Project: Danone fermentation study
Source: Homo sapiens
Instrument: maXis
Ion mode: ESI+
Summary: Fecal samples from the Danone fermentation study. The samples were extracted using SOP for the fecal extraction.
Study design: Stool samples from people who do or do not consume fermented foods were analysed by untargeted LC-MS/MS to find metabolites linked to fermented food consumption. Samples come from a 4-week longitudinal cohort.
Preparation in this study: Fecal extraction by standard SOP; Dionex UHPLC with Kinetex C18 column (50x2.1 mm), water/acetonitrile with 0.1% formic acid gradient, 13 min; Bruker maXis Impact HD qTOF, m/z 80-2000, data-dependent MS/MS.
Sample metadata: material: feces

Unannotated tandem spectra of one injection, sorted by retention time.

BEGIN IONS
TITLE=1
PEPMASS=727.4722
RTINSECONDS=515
87.0450 6
88.0469 1
117.0911 1
184.8884 1
203.1220 2
226.9529 1
258.1599 1
704.4678 2
704.9752 2
724.9936 13
725.1367 1
725.5013 11
725.9135 1
727.4713 100
END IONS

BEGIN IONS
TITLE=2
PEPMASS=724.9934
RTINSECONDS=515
87.0440 61
88.0473 12
184.8883 21
229.1437 13
258.1670 19
299.1406 15
316.7016 14
337.1006 14
675.4451 15
685.4531 22
704.4680 48
704.9746 25
721.4773 22
724.9969 100
END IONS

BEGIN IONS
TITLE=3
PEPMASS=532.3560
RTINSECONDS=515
90.9758 13
146.0625 5
158.9633 5
226.9512 15
291.0982 6
299.0590 7
337.1032 6
346.7875 6
463.4137 7
529.4667 6
530.2878 7
530.3483 15
530.8453 6
532.3602 100
END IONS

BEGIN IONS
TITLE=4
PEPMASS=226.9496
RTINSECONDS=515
90.9773 100
116.9734 6
139.0761 6
158.9629 29
176.9743 4
184.2039 4
185.1042 4
185.9900 6
END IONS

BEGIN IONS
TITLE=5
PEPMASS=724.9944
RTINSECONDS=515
87.0444 28
184.8904 17
203.1243 9
229.1430 13
258.1640 11
316.2075 18
337.1082 13
456.8378 8
704.4595 11
704.9755 12
721.5500 8
722.4987 10
722.5587 9
724.9950 100
END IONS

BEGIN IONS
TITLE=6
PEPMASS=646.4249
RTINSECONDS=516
81.0316 6
158.9632 6
184.8857 9
185.0991 11
215.1647 5
264.1881 7
285.1990 7
308.8394 6
337.1039 31
602.5002 6
611.3907 18
643.9621 15
644.4418 10
646.4284 100
END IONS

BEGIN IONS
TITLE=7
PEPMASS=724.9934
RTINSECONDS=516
87.0439 29
184.8840 19
200.9512 16
216.9236 16
252.8755 16
313.2076 15
320.8680 19
475.2963 20
476.2880 14
704.4623 25
704.9785 49
705.4758 20
722.5395 16
725.0015 100
END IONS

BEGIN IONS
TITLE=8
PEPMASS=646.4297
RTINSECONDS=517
90.9771 4
99.0803 3
115.0747 3
157.1277 3
177.1240 3
226.9502 4
264.1815 3
337.1060 11
344.8773 3
612.3977 3
643.4550 4
643.9445 4
644.4608 5
646.4282 100
END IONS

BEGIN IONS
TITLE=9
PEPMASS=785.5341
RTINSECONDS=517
115.0764 4
117.0930 5
186.1211 5
226.9551 4
273.1828 4
365.1310 4
366.1426 4
389.2467 5
447.2914 4
563.3792 4
783.0500 8
783.5730 4
783.6451 4
785.5310 100
END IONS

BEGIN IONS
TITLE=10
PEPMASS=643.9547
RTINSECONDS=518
81.0308 14
158.9650 11
184.8908 11
206.1380 10
218.9143 9
252.8774 13
337.1085 12
584.4237 10
616.8620 11
625.9054 9
640.4120 82
640.9063 100
641.4347 36
641.4923 9
END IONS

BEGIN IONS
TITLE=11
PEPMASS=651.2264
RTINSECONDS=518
90.9760 3
100.0825 3
117.0982 4
184.8853 6
310.8333 5
337.1043 100
338.1122 13
607.9153 3
647.4308 12
647.9355 19
648.4351 5
648.4868 4
649.4412 13
649.5197 5
END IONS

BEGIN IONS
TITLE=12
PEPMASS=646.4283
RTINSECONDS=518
99.0784 4
206.1449 4
252.8776 2
293.2205 3
337.1084 9
338.0992 2
559.3618 3
577.4235 3
624.4669 3
643.4907 3
643.7477 2
643.9531 12
644.4488 7
646.4269 100
END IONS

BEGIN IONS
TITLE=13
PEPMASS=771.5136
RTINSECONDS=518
158.9656 17
184.8898 15
226.9498 45
233.1692 15
244.1676 26
273.1903 16
337.1082 17
362.9299 14
498.9003 15
737.5003 16
744.8547 18
769.0447 25
769.5450 22
771.5137 100
END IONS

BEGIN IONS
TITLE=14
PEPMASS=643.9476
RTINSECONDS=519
90.9733 26
100.0843 28
157.1234 27
184.8870 31
188.9215 22
235.1631 23
264.1796 28
337.0971 25
628.7768 23
640.4108 87
640.9164 100
641.2496 20
641.4132 49
643.9551 31
END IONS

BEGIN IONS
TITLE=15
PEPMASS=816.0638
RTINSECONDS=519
184.8876 4
215.1411 4
226.9514 14
306.2016 4
467.3063 3
496.3333 10
786.0295 7
786.5369 13
787.0429 8
813.0825 8
813.4138 4
813.5735 5
814.5358 10
816.0621 100
END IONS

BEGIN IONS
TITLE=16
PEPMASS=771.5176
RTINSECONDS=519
115.0770 12
117.0903 22
175.1387 8
184.8819 10
226.9495 43
272.1782 11
321.2494 9
362.9234 18
430.9125 18
446.2908 9
749.5214 9
753.2315 8
769.5359 19
771.5206 100
END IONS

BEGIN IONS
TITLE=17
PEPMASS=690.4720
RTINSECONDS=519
99.0791 8
158.9623 10
184.8895 20
206.1425 8
216.9236 12
226.9543 15
407.3792 8
422.9072 10
430.9104 10
441.3158 10
624.4117 8
650.4731 9
687.1149 14
690.4699 100
END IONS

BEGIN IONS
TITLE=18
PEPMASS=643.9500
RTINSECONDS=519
184.8885 26
226.9536 25
231.0275 49
243.9407 21
284.8152 18
336.9238 21
623.4199 22
640.3970 32
640.4287 37
640.9113 100
641.4399 51
641.5192 17
641.5978 17
641.9319 25
END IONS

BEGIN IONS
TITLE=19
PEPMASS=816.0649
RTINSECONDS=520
117.0939 3
186.1211 2
226.9525 4
244.1741 4
273.1869 3
337.1062 2
364.2507 2
438.2914 2
438.7856 2
787.5490 2
813.0851 8
813.5835 7
814.5336 9
816.0648 100
END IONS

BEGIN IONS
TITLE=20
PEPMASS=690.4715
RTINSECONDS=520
206.1475 6
215.1454 5
216.9225 9
226.9501 6
227.9579 6
230.9305 5
235.1649 5
420.8900 5
493.2473 6
687.4658 5
687.9832 5
688.4935 7
688.9018 5
690.4737 100
END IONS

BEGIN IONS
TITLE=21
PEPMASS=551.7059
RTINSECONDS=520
159.1244 7
177.1180 7
181.9544 12
186.9114 10
208.9021 8
216.9243 9
226.9480 10
257.1654 8
278.2108 9
299.3512 8
504.7689 7
512.0134 8
530.3780 10
551.7052 100
END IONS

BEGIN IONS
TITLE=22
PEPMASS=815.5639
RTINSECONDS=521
81.0298 1
90.9775 1
117.0954 2
184.8917 1
226.9472 2
302.2126 1
331.2231 2
389.2534 2
447.2997 1
749.0202 1
812.8334 1
813.0881 6
813.5916 4
815.5623 100
END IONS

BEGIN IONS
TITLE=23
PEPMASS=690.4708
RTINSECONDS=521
117.0888 3
142.9438 3
203.1165 3
226.9521 5
284.8136 3
301.1819 3
315.2173 3
488.8727 4
647.0284 5
687.5021 3
687.9987 5
688.4780 6
688.9642 3
690.4724 100
END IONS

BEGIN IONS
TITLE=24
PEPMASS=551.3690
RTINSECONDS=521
133.0856 9
169.0429 8
182.8856 7
184.8965 14
226.9198 7
282.2828 12
297.0934 8
298.3489 11
325.2171 10
397.2983 9
543.1680 7
548.3986 13
549.4353 7
551.3674 100
END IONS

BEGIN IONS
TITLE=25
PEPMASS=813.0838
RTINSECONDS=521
101.1016 25
109.0989 22
175.1322 26
186.1246 30
213.1093 20
233.1800 24
371.2435 28
389.2532 36
487.3278 21
525.3495 20
621.4147 21
727.4703 22
804.5692 21
813.0867 100
END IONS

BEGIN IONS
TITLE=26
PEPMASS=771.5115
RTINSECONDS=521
117.0895 8
204.9522 7
226.9502 46
566.8570 7
566.9088 7
734.9818 9
745.1846 7
748.5185 15
749.0112 8
756.7767 9
768.5325 12
769.0351 8
769.5402 22
771.5222 100
END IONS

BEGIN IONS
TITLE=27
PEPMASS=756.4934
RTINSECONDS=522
81.0304 2
87.0453 5
117.0915 2
203.1297 2
226.9490 4
337.1055 12
420.8861 2
727.4647 2
733.4953 4
733.9865 5
753.5238 2
754.0201 9
754.5154 12
756.4948 100
END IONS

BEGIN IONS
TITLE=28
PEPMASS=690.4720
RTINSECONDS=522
82.9478 2
99.0821 3
184.8886 3
206.1327 4
216.9253 3
226.9524 4
284.8148 3
293.2063 2
659.8367 3
687.4678 2
687.5334 3
687.9921 4
688.4354 3
690.4748 100
END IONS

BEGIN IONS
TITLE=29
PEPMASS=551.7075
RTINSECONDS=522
142.9396 6
159.0832 5
184.8897 6
185.1184 5
226.9469 7
283.2856 11
296.3158 6
298.3679 6
309.1944 5
461.5325 5
496.8546 6
548.4070 6
549.3853 5
551.7056 100
END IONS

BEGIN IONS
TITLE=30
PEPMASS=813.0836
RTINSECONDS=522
90.9757 16
117.0889 60
175.1333 25
177.1177 19
186.1203 15
226.9489 29
302.2126 24
389.2489 23
447.2967 17
621.4140 27
742.9817 15
804.5785 20
808.6735 17
813.0834 100
END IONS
